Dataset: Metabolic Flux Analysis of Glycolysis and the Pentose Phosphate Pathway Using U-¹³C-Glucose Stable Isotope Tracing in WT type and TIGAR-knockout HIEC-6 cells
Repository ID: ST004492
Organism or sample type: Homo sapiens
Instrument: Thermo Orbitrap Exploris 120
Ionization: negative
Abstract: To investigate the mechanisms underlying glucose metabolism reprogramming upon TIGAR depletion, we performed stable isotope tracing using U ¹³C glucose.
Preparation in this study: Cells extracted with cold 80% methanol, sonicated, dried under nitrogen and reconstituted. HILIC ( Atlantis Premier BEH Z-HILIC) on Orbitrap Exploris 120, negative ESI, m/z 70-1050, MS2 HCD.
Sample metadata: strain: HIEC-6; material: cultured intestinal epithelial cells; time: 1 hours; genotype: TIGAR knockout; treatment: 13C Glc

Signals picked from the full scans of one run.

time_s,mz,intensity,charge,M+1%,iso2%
237,620.2342,4.8e5,-,-,-
237,167.8344,1.3e6,-,-,-
237,144.8664,3.5e5,-,-,-
237,190.8592,3.3e5,-,-,-
237,146.8634,2.3e5,-,-,-
237,436.0330,2.1e5,-,-,-
237,579.2075,1.9e5,-,-,-
238,295.0500,1.6e6,1,10,33
238,322.0690,1.5e6,1,9,-
238,190.9860,3.1e5,-,-,-
238,338.0431,3.0e5,-,-,-
238,170.8332,6.0e5,-,-,-
238,117.9287,5.8e5,-,-,-
238,313.0212,2.3e5,-,-,-
238,452.0068,1.9e5,-,-,-
238,236.9713,1.5e6,-,-,-
238,135.8948,1.4e6,-,-,-
238,167.8344,1.3e6,-,-,-
238,236.9769,4.0e5,-,-,-
238,168.8362,3.9e5,-,-,-
238,172.8301,3.7e5,-,-,-
238,162.8425,2.5e5,-,-,-
238,132.9002,5.8e5,-,-,-
238,137.8919,3.9e5,-,-,-
238,92.9280,2.4e5,-,-,-
239,191.9838,7.0e5,-,-,-
239,217.0030,6.0e5,-,-,-
239,114.9341,2.9e5,-,-,-
239,210.9313,2.0e5,-,-,-
239,164.8396,1.9e5,-,-,-
239,304.9790,1.8e5,-,-,-
239,187.8847,2.6e5,-,-,-
239,118.9695,2.8e5,-,-,-
239,94.9251,2.5e5,-,-,-
240,160.9359,6.1e5,-,-,-
240,92.9280,3.6e5,-,-,-
240,168.9893,2.7e5,-,-,-
240,117.9287,1.4e6,-,-,-
240,195.9058,9.1e5,-,-,-
240,159.9392,5.9e5,-,-,-
240,154.9474,2.8e5,-,-,-
240,238.9688,2.5e5,-,-,-
240,130.0874,4.3e5,-,-,-
240,130.0510,1.8e5,-,-,-
240,649.0094,1.4e6,-,-,-
240,567.0064,1.2e6,-,-,-
240,198.9752,9.6e5,-,-,-
240,398.9820,9.3e5,-,-,-
240,562.9877,7.8e5,-,-,-
240,483.1007,6.3e5,-,-,-
240,813.0157,6.2e5,-,-,-
240,485.0034,5.9e5,-,-,-
240,565.1037,5.7e5,-,-,-
240,647.1068,4.2e5,-,-,-
240,402.9999,4.2e5,-,-,-
240,401.0974,3.6e5,-,-,-
240,321.0902,2.0e5,-,-,-
241,480.9849,2.0e6,-,-,-
241,731.0123,1.2e6,-,-,-
241,645.9888,7.4e5,-,-,-
241,201.0255,5.9e5,-,-,-
241,492.9902,5.5e5,-,-,-
241,427.0187,4.7e5,-,-,-
241,740.0031,3.8e5,-,-,-
241,198.9755,1.8e6,-,-,-
241,200.9726,7.0e5,-,-,-
241,610.9877,1.4e6,-,-,-
241,223.0271,1.1e6,-,-,-
241,127.0013,9.0e5,-,-,-
241,316.9787,7.3e5,-,-,-
241,986.0118,6.3e5,-,-,-
241,209.0043,5.3e5,-,-,-
242,554.0402,2.0e6,-,-,-
242,619.0195,1.2e6,-,-,-
242,76.2560,6.7e5,-,-,-
242,714.9973,1.5e6,-,-,-
242,537.0168,1.3e6,-,-,-
242,701.0226,1.3e6,-,-,-
242,106.7838,1.3e6,-,-,-
242,606.9057,7.5e5,-,-,-
242,1031.0256,6.0e5,-,-,-
242,137.7589,5.7e5,-,-,-
242,446.9816,1.5e6,-,-,-
242,854.9997,1.5e6,-,-,-
242,937.0031,8.7e5,-,-,-
242,609.9940,7.4e5,-,-,-
242,96.7570,6.7e5,-,-,-
242,178.7609,5.0e5,-,-,-
243,373.0105,1.3e6,-,-,-
243,291.0075,1.0e6,-,-,-
243,158.2597,6.4e5,-,-,-
243,882.0526,8.4e5,-,-,-
243,964.0554,7.6e5,-,-,-
243,76.2560,7.0e5,-,-,-
243,97.7837,5.5e5,-,-,-
243,388.0223,3.7e5,-,-,-
243,288.0135,9.5e5,-,-,-
243,944.0374,9.4e5,-,-,-
243,137.7589,6.1e5,-,-,-
244,1014.5307,1.2e6,-,-,-
244,908.0706,9.7e5,-,-,-
244,606.9160,8.4e5,-,-,-
244,158.2599,6.5e5,-,-,-
244,269.7416,4.4e5,-,-,-
244,370.0165,1.9e6,-,-,-
244,252.0465,1.5e6,-,-,-
244,455.0137,1.2e6,-,-,-
244,716.0207,8.4e5,-,-,-
244,783.0259,6.2e5,-,-,-
244,826.0679,1.8e6,-,-,-
244,390.0336,1.3e6,-,-,-
244,117.2580,6.1e5,-,-,-
245,973.0277,1.4e6,-,-,-
245,76.2561,7.2e5,-,-,-
245,469.0505,1.6e6,-,-,-
245,202.0743,1.2e6,-,-,-
245,88.6722,9.6e5,-,-,-
245,79.5606,1.7e6,-,-,-
245,551.0097,1.1e6,-,-,-
245,633.0074,1.0e6,-,-,-
246,1014.0291,1.7e6,-,-,-
246,973.5292,9.9e5,-,-,-
246,921.0495,8.1e5,-,-,-
246,223.0127,1.2e6,-,-,-
246,387.0479,8.3e5,-,-,-
246,606.9217,6.9e5,-,-,-
246,305.0322,1.9e6,-,-,-
246,387.0392,1.6e6,-,-,-
246,308.0307,9.5e5,-,-,-
247,141.0088,4.8e5,-,-,-
247,88.0404,8.2e5,-,-,-
247,470.0447,6.5e5,-,-,-
247,79.5606,1.5e6,-,-,-
247,365.0634,1.1e6,-,-,-
247,224.0266,6.1e5,-,-,-
248,938.0813,1.5e6,-,-,-
248,932.5279,7.2e5,-,-,-
248,986.0114,1.0e6,-,-,-
248,469.0115,8.0e5,-,-,-
248,606.9091,7.4e5,-,-,-
248,124.0016,6.5e5,-,-,-
248,201.0256,5.8e5,-,-,-
248,117.2580,4.8e5,-,-,-
248,137.7590,4.6e5,-,-,-
248,223.0127,1.0e6,-,-,-
249,106.7838,1.0e6,-,-,-
249,223.0273,1.0e6,-,-,-
249,716.0208,6.3e5,-,-,-
249,692.9910,6.1e5,-,-,-
249,97.7837,3.6e5,-,-,-
249,1043.5513,1.3e6,-,-,-
249,1045.0558,6.4e5,-,-,-
249,1020.0837,6.3e5,-,-,-
249,410.9872,1.1e6,-,-,-
249,741.0042,3.8e5,-,-,-
250,469.0511,1.4e6,-,-,-
250,96.7570,5.5e5,-,-,-
250,79.5607,1.3e6,-,-,-
250,99.0063,5.6e5,-,-,-
250,470.0211,5.2e5,-,-,-
251,932.0262,1.5e6,-,-,-
251,633.0008,1.1e6,-,-,-
251,606.9180,5.5e5,-,-,-
251,223.0130,8.8e5,-,-,-
251,446.9815,6.7e5,-,-,-
251,114.9493,6.1e5,-,-,-
251,783.0263,4.0e5,-,-,-
251,740.0028,1.1e6,-,-,-
251,575.9969,6.2e5,-,-,-
251,282.9758,7.4e5,-,-,-
252,904.0088,1.2e6,-,-,-
252,574.9935,1.9e6,-,-,-
252,305.0121,1.5e6,-,-,-
252,492.9903,9.6e5,-,-,-
252,306.0323,4.7e5,-,-,-
253,509.0216,1.1e6,-,-,-
253,482.9866,7.6e5,-,-,-
253,1026.5129,3.9e5,-,-,-
253,345.0154,1.0e6,-,-,-
253,591.0243,7.6e5,-,-,-
253,328.9844,4.7e5,-,-,-
253,76.2561,4.0e5,-,-,-
253,469.0114,6.9e5,-,-,-
253,985.5098,5.8e5,-,-,-
253,365.0634,2.5e5,-,-,-
253,99.0063,3.9e5,-,-,-
254,682.0337,1.8e6,-,-,-
254,518.0277,1.6e6,-,-,-
254,944.5085,2.9e5,-,-,-
254,272.0187,9.6e5,-,-,-
254,846.0398,8.0e5,-,-,-
254,402.9999,2.6e5,-,-,-
254,354.0216,1.7e6,-,-,-
254,764.0369,1.7e6,1,38,-
254,903.5068,3.6e5,-,-,-
254,882.0524,2.7e5,-,-,-
255,683.0372,4.7e5,-,-,-
255,928.0426,4.6e5,-,-,-
255,932.5275,4.1e5,-,-,-
255,809.9957,3.9e5,-,-,-
